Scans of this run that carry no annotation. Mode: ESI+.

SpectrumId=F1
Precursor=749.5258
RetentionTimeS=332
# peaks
1) {184.074, 100}
2) {690.482, 66}
3) {623.502, 42}
4) {566.491, 39}
5) {564.511, 12}
6) {337.272, 11}
7) {313.269, 9}
8) {450.303, 9}
9) {185.077, 8}
10) {389.263, 8}
11) {388.264, 8}
12) {362.279, 7}
13) {730.536, 7}
14) {468.309, 7}

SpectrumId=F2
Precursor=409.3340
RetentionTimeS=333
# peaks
1) {409.334, 100}
2) {195.039, 24}
3) {151.075, 17}
4) {293.213, 17}
5) {177.091, 14}
6) {179.109, 11}
7) {219.143, 10}
8) {57.073, 10}
9) {165.089, 9}
10) {163.077, 8}
11) {116.968, 8}
12) {379.276, 7}
13) {233.151, 7}
14) {191.107, 7}

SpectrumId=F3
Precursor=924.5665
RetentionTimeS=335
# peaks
1) {730.540, 100}
2) {924.569, 29}
3) {184.073, 12}

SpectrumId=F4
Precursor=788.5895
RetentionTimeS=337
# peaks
1) {603.528, 100}
2) {730.540, 54}
3) {602.525, 18}
4) {184.074, 14}
5) {601.521, 11}
6) {647.502, 2}

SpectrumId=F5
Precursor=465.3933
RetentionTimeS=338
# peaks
1) {465.396, 100}
2) {432.357, 78}
3) {166.063, 20}
4) {448.376, 9}
5) {418.327, 7}
6) {339.297, 6}
7) {265.261, 5}
8) {135.119, 5}
9) {430.373, 4}
10) {81.071, 4}
11) {127.106, 4}
12) {123.121, 4}
13) {257.073, 3}
14) {57.078, 2}

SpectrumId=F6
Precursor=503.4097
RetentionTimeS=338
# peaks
1) {503.405, 100}
2) {431.352, 73}
3) {445.369, 31}
4) {443.348, 26}
5) {165.092, 22}
6) {473.405, 17}
7) {167.069, 16}
8) {59.064, 10}
9) {217.125, 9}
10) {181.078, 9}
11) {433.371, 8}
12) {427.361, 8}
13) {425.330, 8}
14) {425.352, 8}

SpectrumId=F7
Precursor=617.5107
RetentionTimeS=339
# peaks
1) {617.514, 100}
2) {558.167, 50}
3) {557.165, 12}
4) {498.148, 7}
5) {261.220, 6}
6) {599.514, 5}
7) {572.431, 5}
8) {499.145, 5}
9) {499.168, 5}
10) {283.263, 3}
11) {599.433, 3}
12) {599.471, 3}
13) {335.257, 3}
14) {544.160, 3}

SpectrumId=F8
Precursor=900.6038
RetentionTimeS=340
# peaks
1) {900.602, 100}
2) {184.073, 28}
3) {854.576, 14}
4) {601.512, 11}
5) {882.447, 7}
6) {577.523, 6}
7) {854.541, 5}
8) {603.537, 4}
9) {882.471, 3}
10) {577.503, 3}
11) {640.550, 2}
12) {544.336, 2}
13) {882.561, 2}
14) {603.511, 2}

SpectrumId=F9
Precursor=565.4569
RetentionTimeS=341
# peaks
1) {489.396, 100}
2) {565.461, 94}
3) {371.053, 75}
4) {59.065, 48}
5) {429.376, 36}
6) {195.035, 20}
7) {329.009, 17}
8) {505.432, 13}
9) {353.045, 6}
10) {177.090, 5}
11) {165.092, 4}
12) {550.446, 4}
13) {537.441, 4}
14) {401.382, 4}

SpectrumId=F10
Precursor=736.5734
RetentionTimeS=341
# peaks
1) {736.570, 100}
2) {407.319, 19}
3) {613.489, 16}
4) {577.408, 15}
5) {701.537, 13}
6) {184.074, 12}
7) {595.478, 10}
8) {595.530, 7}
9) {551.502, 7}
10) {489.356, 7}
11) {421.298, 6}
12) {734.215, 6}
13) {683.566, 5}
14) {701.592, 3}

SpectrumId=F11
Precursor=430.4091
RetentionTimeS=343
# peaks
1) {165.091, 100}
2) {166.095, 48}
3) {163.112, 11}
4) {402.342, 8}
5) {191.105, 8}
6) {177.091, 8}
7) {206.126, 7}
8) {412.366, 7}
9) {205.122, 7}
10) {164.115, 6}
11) {178.095, 6}
12) {149.097, 5}
13) {220.143, 5}
14) {219.138, 5}

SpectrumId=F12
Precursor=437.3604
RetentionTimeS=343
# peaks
1) {419.349, 100}
2) {437.364, 51}
3) {419.380, 35}
4) {293.210, 24}
5) {167.071, 21}
6) {321.247, 14}
7) {165.091, 5}
8) {137.059, 5}

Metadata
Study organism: Homo sapiens/Rattus norvegicus
Run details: method: QTOF positive mode
Title: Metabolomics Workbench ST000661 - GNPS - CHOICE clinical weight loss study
